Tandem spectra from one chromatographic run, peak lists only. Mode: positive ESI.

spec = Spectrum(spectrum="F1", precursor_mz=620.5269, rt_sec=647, moz=[142.9405, 144.0766, 145.1000, 319.2611, 337.2714, 393.9695, 404.3610, 447.2991, 477.9848, 540.0063], rel=[66, 49, 72, 44, 49, 72, 66, 55, 59, 100])

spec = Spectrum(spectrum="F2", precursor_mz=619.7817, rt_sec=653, moz=[117.0949, 142.9414, 175.0272, 175.1337, 293.2464, 403.3613, 438.2882, 506.3411, 616.5369, 617.4519], rel=[52, 60, 65, 88, 65, 62, 55, 58, 60, 100])

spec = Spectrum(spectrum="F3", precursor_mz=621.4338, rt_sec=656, moz=[137.1075, 142.8921, 175.1295, 186.1268, 206.8860, 258.8155, 447.3057, 505.3570, 563.3758, 588.5052], rel=[56, 51, 100, 52, 54, 56, 81, 64, 89, 85])

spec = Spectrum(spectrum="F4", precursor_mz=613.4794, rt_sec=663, moz=[117.0938, 147.1234, 203.0953, 332.2175, 613.4831], rel=[6, 4, 4, 3, 100])

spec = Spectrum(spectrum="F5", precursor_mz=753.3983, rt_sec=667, moz=[219.1594, 233.1772, 337.2671, 505.3201, 637.4814, 638.4872, 639.4895, 689.0043, 709.3451, 710.3880], rel=[5, 5, 6, 6, 100, 31, 13, 5, 6, 5])

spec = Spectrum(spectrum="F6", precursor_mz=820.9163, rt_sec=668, moz=[157.1212, 175.1340, 186.1305, 206.8914, 208.8912, 215.1528, 233.1786, 447.2941, 637.4807, 638.4792], rel=[39, 30, 26, 100, 29, 17, 31, 21, 45, 18])

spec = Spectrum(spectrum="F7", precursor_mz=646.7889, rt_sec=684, moz=[117.0924, 175.1334, 186.1254, 215.1442, 244.1667, 380.2434, 389.2505, 447.2908, 505.3394, 563.3784], rel=[75, 51, 100, 57, 47, 47, 58, 96, 43, 48])

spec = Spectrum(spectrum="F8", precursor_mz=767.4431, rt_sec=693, moz=[49.0249, 175.0328, 175.1366, 226.9554, 328.8986, 639.4940, 640.5157, 641.5085, 764.5229, 764.8655], rel=[15, 9, 7, 6, 6, 100, 19, 12, 6, 6])

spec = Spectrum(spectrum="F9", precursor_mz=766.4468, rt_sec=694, moz=[101.0718, 157.1055, 389.2496, 438.7920, 447.2940, 563.3813, 639.4978, 640.4955, 641.5037, 737.4938], rel=[12, 12, 14, 16, 20, 18, 100, 38, 14, 20])

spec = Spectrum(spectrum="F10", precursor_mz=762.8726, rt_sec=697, moz=[117.0927, 157.1210, 215.1427, 233.1764, 447.2918, 467.3097, 505.3361, 639.4938, 640.5031, 679.4583], rel=[14, 12, 24, 11, 12, 13, 11, 100, 24, 14])

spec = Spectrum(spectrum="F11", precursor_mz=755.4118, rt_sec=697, moz=[117.0958, 175.1319, 337.2884, 359.2645, 360.2622, 639.4288, 639.4981, 640.4980, 641.5125, 679.4378], rel=[8, 8, 6, 6, 6, 11, 100, 40, 7, 7])

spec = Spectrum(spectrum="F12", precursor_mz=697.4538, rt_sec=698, moz=[80.9308, 80.9506, 157.1269, 181.0501, 274.8740, 359.2081, 639.4958, 640.5016, 641.5205], rel=[4, 13, 5, 4, 4, 4, 100, 37, 8])

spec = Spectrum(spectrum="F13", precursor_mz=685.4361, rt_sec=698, moz=[685.3483, 685.4363], rel=[5, 100])

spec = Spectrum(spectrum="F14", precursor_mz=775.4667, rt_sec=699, moz=[90.9779, 157.9964, 359.2520, 442.7809, 639.4958, 640.4985, 641.4974, 773.4872], rel=[11, 6, 6, 6, 100, 52, 12, 5])

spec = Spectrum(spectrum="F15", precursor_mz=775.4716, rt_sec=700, moz=[111.0954, 115.0865, 158.9688, 273.1635, 337.2721, 360.2551, 497.3567, 639.5004, 640.4985, 641.5038], rel=[5, 5, 11, 6, 9, 5, 5, 100, 39, 14])

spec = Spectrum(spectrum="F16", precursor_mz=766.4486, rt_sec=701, moz=[101.0721, 148.9824, 273.2089, 337.2736, 554.8620, 621.4152, 639.4966, 640.5024, 641.5061, 764.1689], rel=[17, 6, 7, 6, 5, 7, 100, 46, 16, 7])

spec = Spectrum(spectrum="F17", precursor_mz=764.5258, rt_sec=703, moz=[101.0716, 115.0738, 175.1383, 186.1225, 273.1843, 447.2908, 563.3686, 639.4963, 640.5032, 641.4995], rel=[77, 6, 7, 11, 7, 10, 12, 100, 42, 6])

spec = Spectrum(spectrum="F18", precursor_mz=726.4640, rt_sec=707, moz=[280.1665, 685.4365, 686.3320, 686.4412, 687.4357], rel=[2, 100, 3, 33, 13])

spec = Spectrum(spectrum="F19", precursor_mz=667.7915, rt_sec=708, moz=[117.0925, 186.1255, 215.1428, 233.1755, 389.2474, 409.2647, 409.7710, 438.2904, 447.2910, 667.7907], rel=[17, 22, 19, 17, 18, 17, 16, 19, 22, 100])

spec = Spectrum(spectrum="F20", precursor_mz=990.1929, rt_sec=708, moz=[157.1268, 175.1322, 186.1274, 233.1706, 244.1752, 293.7079, 326.3853, 327.3931, 621.4452, 990.2075], rel=[16, 17, 17, 13, 12, 11, 100, 41, 12, 28])

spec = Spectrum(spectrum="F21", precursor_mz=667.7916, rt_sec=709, moz=[117.0918, 186.1252, 215.1453, 244.1663, 389.2531, 409.2740, 438.2914, 447.2944, 563.3788, 667.7941], rel=[12, 22, 13, 11, 12, 13, 16, 18, 13, 100])

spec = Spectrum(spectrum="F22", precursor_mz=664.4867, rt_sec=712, moz=[117.0907, 175.1324, 186.1251, 215.1420, 233.1735, 244.1672, 389.2480, 409.2642, 438.2892, 447.2942], rel=[63, 43, 100, 51, 42, 41, 57, 39, 51, 55])

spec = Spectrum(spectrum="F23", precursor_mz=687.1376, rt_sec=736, moz=[175.1337, 186.1241, 215.1494, 389.2514, 438.2902, 447.2958, 505.3382, 621.4186, 679.4625, 687.1366], rel=[26, 83, 24, 33, 37, 32, 33, 28, 27, 100])

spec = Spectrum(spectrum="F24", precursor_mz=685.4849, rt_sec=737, moz=[186.1247, 215.1470, 244.1671, 247.8291, 302.2072, 389.2534, 409.2648, 447.2930, 505.3377, 621.4171], rel=[100, 50, 50, 58, 52, 62, 57, 77, 76, 54])

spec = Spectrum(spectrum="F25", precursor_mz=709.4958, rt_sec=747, moz=[158.9561, 339.2643, 641.4125, 641.5086, 642.4523, 642.5082, 643.5328, 644.5355, 665.4449], rel=[7, 7, 7, 100, 4, 31, 12, 5, 4])

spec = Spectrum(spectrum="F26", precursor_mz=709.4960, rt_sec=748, moz=[360.2679, 641.5132, 642.5227, 643.5273, 706.6052], rel=[6, 100, 38, 14, 5])

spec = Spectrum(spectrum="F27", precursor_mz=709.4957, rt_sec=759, moz=[117.0956, 213.1059, 319.0063, 360.2489, 437.1968, 449.3098, 641.5099, 642.5157, 643.5127, 671.4830], rel=[4, 4, 3, 4, 4, 4, 100, 33, 14, 3])

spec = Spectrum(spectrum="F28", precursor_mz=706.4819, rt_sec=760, moz=[115.0803, 117.0895, 233.1707, 291.2129, 389.2590, 447.2999, 505.3364, 621.4182, 641.5145, 642.5126], rel=[8, 10, 7, 8, 9, 8, 8, 11, 100, 22])

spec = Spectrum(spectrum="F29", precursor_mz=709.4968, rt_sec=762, moz=[216.9267, 268.9607, 438.7850, 641.5095, 642.4185, 642.5132, 643.5045, 679.4335, 686.7896, 706.4912], rel=[7, 6, 11, 100, 6, 27, 7, 6, 8, 8])

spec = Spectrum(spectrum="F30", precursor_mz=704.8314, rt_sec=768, moz=[157.1240, 186.1231, 215.1473, 233.1738, 380.2445, 389.2531, 438.2844, 447.2865, 505.3266, 563.3647], rel=[70, 100, 67, 93, 64, 79, 58, 71, 59, 65])

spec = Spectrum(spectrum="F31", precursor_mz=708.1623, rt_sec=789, moz=[175.1313, 186.1252, 215.1440, 380.7498, 409.2623, 438.2903, 447.2907, 496.3341, 706.1475, 706.4809], rel=[16, 15, 25, 17, 26, 30, 23, 22, 95, 100])

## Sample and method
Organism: Mus musculus
Instrument: maXis
Preparation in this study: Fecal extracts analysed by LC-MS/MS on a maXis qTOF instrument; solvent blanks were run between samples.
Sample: treatment: antibiotics (ampicillin, vancomycin, neomycin, metronidazole) and bile acid gavage; method: maXis qTOF, LC-MS/MS; material: feces; time: 48 hours
Project: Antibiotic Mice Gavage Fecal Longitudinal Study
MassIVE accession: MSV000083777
